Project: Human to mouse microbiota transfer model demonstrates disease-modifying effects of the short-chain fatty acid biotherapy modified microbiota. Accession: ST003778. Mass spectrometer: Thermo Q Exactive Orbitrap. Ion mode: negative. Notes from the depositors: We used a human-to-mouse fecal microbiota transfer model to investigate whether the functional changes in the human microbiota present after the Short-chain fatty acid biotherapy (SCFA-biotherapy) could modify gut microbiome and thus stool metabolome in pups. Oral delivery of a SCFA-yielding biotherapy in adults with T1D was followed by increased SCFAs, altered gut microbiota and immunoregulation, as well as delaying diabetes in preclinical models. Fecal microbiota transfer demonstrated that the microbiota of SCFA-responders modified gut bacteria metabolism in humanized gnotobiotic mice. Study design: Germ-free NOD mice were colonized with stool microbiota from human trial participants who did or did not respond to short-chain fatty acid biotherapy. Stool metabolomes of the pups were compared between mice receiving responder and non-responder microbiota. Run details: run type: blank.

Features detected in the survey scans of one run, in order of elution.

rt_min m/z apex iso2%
20.48 536.783 4.8e4 -
20.48 315.870 4.8e4 -
20.48 351.865 4.3e4 -
20.50 469.797 4.9e4 -
20.50 502.786 4.8e4 -
20.50 504.793 4.6e4 -
20.50 395.821 3.3e4 -
20.50 647.725 3.2e4 -
20.52 494.799 8.1e4 -
20.52 411.839 7.2e4 -
20.52 419.824 5.2e4 -
20.52 500.785 4.3e4 -
20.52 514.792 4.2e4 -
20.52 625.735 3.4e4 -
20.52 482.803 3.2e4 -
20.53 318.878 5.2e4 -
20.53 556.777 3.3e4 -
20.55 399.828 5.2e4 -
20.55 352.862 3.9e4 -
20.55 532.774 3.8e4 -
20.56 428.826 1.0e5 -
20.56 462.808 4.5e4 -
20.56 578.769 3.5e4 -
20.56 562.755 3.3e4 -
20.58 586.756 4.5e4 -
20.58 551.759 4.2e4 -
20.58 575.759 3.4e4 -
20.60 594.744 4.7e4 -
20.60 240.870 3.6e4 -
20.61 541.762 4.1e4 -
20.61 624.734 3.9e4 -
20.63 384.825 5.5e4 -
20.63 344.876 3.8e4 -
20.63 529.768 3.7e4 -
20.64 338.860 1.5e5 -
20.64 376.839 7.7e4 -
20.64 664.716 3.3e4 -
20.66 450.816 9.0e4 -
20.66 373.830 5.8e4 -
20.66 636.730 4.3e4 -
20.66 486.812 4.0e4 -
20.68 391.841 7.7e4 -
20.68 501.785 4.4e4 -
20.69 337.860 3.7e4 -
20.69 181.959 3.3e4 -
20.71 247.912 1.4e5 -
20.72 464.819 3.7e4 -
20.72 497.778 3.2e4 -
20.76 520.768 3.9e4 -
20.76 395.821 3.8e4 -
20.76 654.715 3.7e4 -
20.79 369.851 5.7e4 -
20.79 529.767 4.4e4 -
20.79 367.838 3.7e4 -
20.79 525.786 3.3e4 -
20.79 449.803 3.2e4 -
20.80 554.768 5.0e4 -
20.80 614.738 3.4e4 -
20.82 358.856 1.0e5 -
20.82 476.786 4.5e4 -
20.82 471.807 4.1e4 -
20.82 389.846 3.9e4 -
20.82 90.965 3.3e4 -
20.84 368.851 5.4e4 -
20.84 503.796 4.4e4 -
20.84 115.004 3.4e4 -
20.85 394.824 4.1e4 -
20.85 396.823 3.9e4 -
20.85 238.908 3.8e4 -
20.85 328.364 3.3e4 -
20.85 570.746 3.3e4 -
20.88 305.874 1.6e5 -
20.90 553.767 3.9e4 -
20.92 367.838 4.4e4 -
20.92 593.745 4.3e4 -
20.92 375.844 4.0e4 -
20.92 616.740 3.7e4 -
20.93 544.770 3.8e4 -
20.93 625.733 3.3e4 -
20.95 406.817 5.4e4 -
20.95 594.743 4.5e4 -
20.95 492.799 4.1e4 -
20.95 498.777 3.9e4 -
20.95 353.876 3.2e4 -
20.96 448.803 3.8e4 -
20.96 490.789 3.4e4 -
20.96 624.733 3.3e4 -
20.96 592.743 3.3e4 -
20.96 575.760 3.3e4 -
20.98 688.707 3.6e4 -
21.00 345.847 6.1e4 -
21.00 509.773 3.8e4 -
21.00 561.756 3.3e4 -
21.01 441.815 6.3e4 -
21.01 508.774 4.2e4 -
21.01 664.712 3.8e4 -
21.01 238.913 3.7e4 -
21.03 480.793 4.8e4 -
21.03 521.779 3.5e4 -
21.03 455.793 3.4e4 -
